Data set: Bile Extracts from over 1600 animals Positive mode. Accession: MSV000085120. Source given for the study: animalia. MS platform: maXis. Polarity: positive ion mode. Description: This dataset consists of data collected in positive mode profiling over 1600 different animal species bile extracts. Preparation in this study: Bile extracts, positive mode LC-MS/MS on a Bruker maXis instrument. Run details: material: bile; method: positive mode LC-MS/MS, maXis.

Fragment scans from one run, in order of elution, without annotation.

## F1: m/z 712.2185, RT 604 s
(508.1889,125) (508.2622,999) (509.2680,363) (510.2804,196) (511.2813,46) (588.5273,83) (589.5245,49) (644.2314,64)

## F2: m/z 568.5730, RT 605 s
(226.9498,109) (252.2656,159) (264.2666,999) (265.2694,209) (282.2754,164) (508.2579,350) (509.2659,129) (510.2737,90)
(566.5615,779) (568.5780,642)

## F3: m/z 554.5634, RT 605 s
(97.1016,33) (158.9623,43) (216.9248,35) (226.9539,63) (335.2357,31) (421.2253,35) (494.2499,26) (552.4789,26)
(552.5349,104) (554.5617,999)

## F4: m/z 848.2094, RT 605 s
(216.8925,56) (216.9220,138) (508.2596,999) (509.2669,270) (510.2912,101) (511.2782,56) (588.5437,58) (644.2435,259)
(645.2740,68) (646.2515,74)

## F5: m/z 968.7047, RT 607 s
(226.9540,55) (264.2663,131) (494.2784,40) (508.2660,999) (509.2391,180) (509.2752,207) (630.6188,64) (901.7352,122)
(902.7268,129) (968.7046,754)

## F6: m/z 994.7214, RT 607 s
(158.9664,330) (226.9194,69) (226.9528,319) (508.2611,511) (509.2642,156) (510.2692,81) (634.2054,118) (644.2184,80)
(927.6928,74) (994.7214,999)

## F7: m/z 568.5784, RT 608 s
(158.9649,69) (226.9484,70) (264.2686,189) (265.2762,35) (282.2811,35) (284.2931,38) (508.2623,176) (509.2473,51)
(566.5618,295) (568.5786,999)

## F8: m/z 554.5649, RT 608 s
(132.0968,43) (150.0120,34) (226.9503,84) (321.1509,53) (421.2281,48) (494.2808,39) (551.6663,38) (552.5524,154)
(552.6346,35) (554.5640,999)

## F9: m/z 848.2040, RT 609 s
(216.9175,67) (508.2539,999) (509.2647,365) (510.2509,146) (510.2848,144) (511.2597,59) (644.2426,190) (645.2070,83)
(645.2443,96) (646.2523,85)

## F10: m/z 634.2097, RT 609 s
(158.9685,196) (226.9504,829) (253.1024,55) (283.2483,95) (283.2666,140) (495.2908,101) (496.3055,61) (508.2648,999)
(509.2596,246) (510.2550,175)

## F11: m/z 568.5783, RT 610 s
(158.9634,31) (226.9522,39) (264.2663,75) (265.2728,29) (284.2967,29) (508.2628,92) (509.2713,43) (550.5552,23)
(566.5634,187) (568.5798,999)

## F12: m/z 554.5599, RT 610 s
(146.9769,47) (158.9715,64) (216.9211,112) (226.9501,93) (300.2820,45) (494.2654,58) (551.6057,51) (552.5599,234)
(552.6088,60) (554.5545,999)

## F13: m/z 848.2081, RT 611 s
(422.2282,59) (508.2636,999) (509.2609,373) (510.2774,151) (511.2668,49) (644.1036,53) (644.2314,299) (645.2211,107)
(646.2591,140) (782.4997,56)

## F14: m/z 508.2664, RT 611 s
(176.0616,6) (490.2460,6) (506.2490,15) (508.2639,999)

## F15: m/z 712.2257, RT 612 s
(508.2632,999) (509.1940,38) (509.2675,310) (510.2793,147) (511.2892,51) (644.2306,69)

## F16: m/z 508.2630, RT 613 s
(490.2615,7) (492.2787,6) (506.2502,21) (508.2642,999)

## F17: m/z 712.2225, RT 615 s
(508.1434,40) (508.2654,999) (509.1772,39) (509.2629,291) (510.2757,206) (644.2239,52) (645.2378,37) (646.2592,34)

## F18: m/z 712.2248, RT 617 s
(508.1196,63) (508.2629,999) (509.2686,305) (510.2757,179) (511.2647,33) (644.2280,72)

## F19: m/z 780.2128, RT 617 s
(226.9556,39) (506.2474,36) (507.2521,35) (508.1287,53) (508.2616,999) (509.2699,252) (510.2690,100) (511.2802,44)
(644.2355,142)

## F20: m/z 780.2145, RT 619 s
(146.9810,98) (315.0024,31) (508.1498,57) (508.2640,999) (509.2213,91) (509.2659,264) (510.2787,157) (511.2723,58)
(644.2376,114) (645.2355,45)

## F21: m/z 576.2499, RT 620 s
(508.2615,999) (509.2675,291) (510.2111,30) (510.2738,161)

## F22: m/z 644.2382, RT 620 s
(508.2629,999) (509.2650,241) (510.2722,177) (511.2780,40)

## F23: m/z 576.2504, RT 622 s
(508.2634,999) (509.2681,279) (510.2832,111) (511.2917,31)

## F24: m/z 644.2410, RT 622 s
(506.2439,36) (508.2628,999) (509.2678,336) (510.2795,164) (511.2775,32)

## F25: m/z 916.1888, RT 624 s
(226.9443,153) (486.2670,70) (508.1822,153) (508.2638,999) (509.1660,70) (509.2589,352) (510.2727,198) (644.1631,70)
(644.2440,487) (645.2439,142)

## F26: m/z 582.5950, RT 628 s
(134.9831,30) (176.0682,58) (226.9501,50) (511.2202,26) (511.2787,58) (564.5372,37) (579.3578,26) (580.5092,37)
(580.5810,205) (582.5981,999)

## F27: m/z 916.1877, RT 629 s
(146.9846,71) (158.9639,88) (226.9588,86) (421.2450,70) (508.2584,999) (509.2610,234) (510.2680,227) (644.2457,357)
(645.2283,184) (646.2464,97)

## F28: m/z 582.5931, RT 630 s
(173.1152,19) (176.0645,38) (226.9622,26) (247.0323,17) (264.2662,20) (321.1732,20) (455.2216,17) (511.2608,30)
(580.5757,124) (582.5951,999)

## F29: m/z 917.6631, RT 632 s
(226.9494,83) (486.2769,108) (508.2579,999) (509.2634,443) (510.2660,169) (644.1702,78) (644.2433,370) (645.2444,198)
(646.2485,106) (917.6598,869)

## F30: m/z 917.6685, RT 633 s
(243.0596,95) (508.2661,999) (509.2223,98) (509.2714,272) (510.2683,121) (644.2343,214) (645.2183,74) (645.2417,81)
(885.6434,98) (917.6630,564)
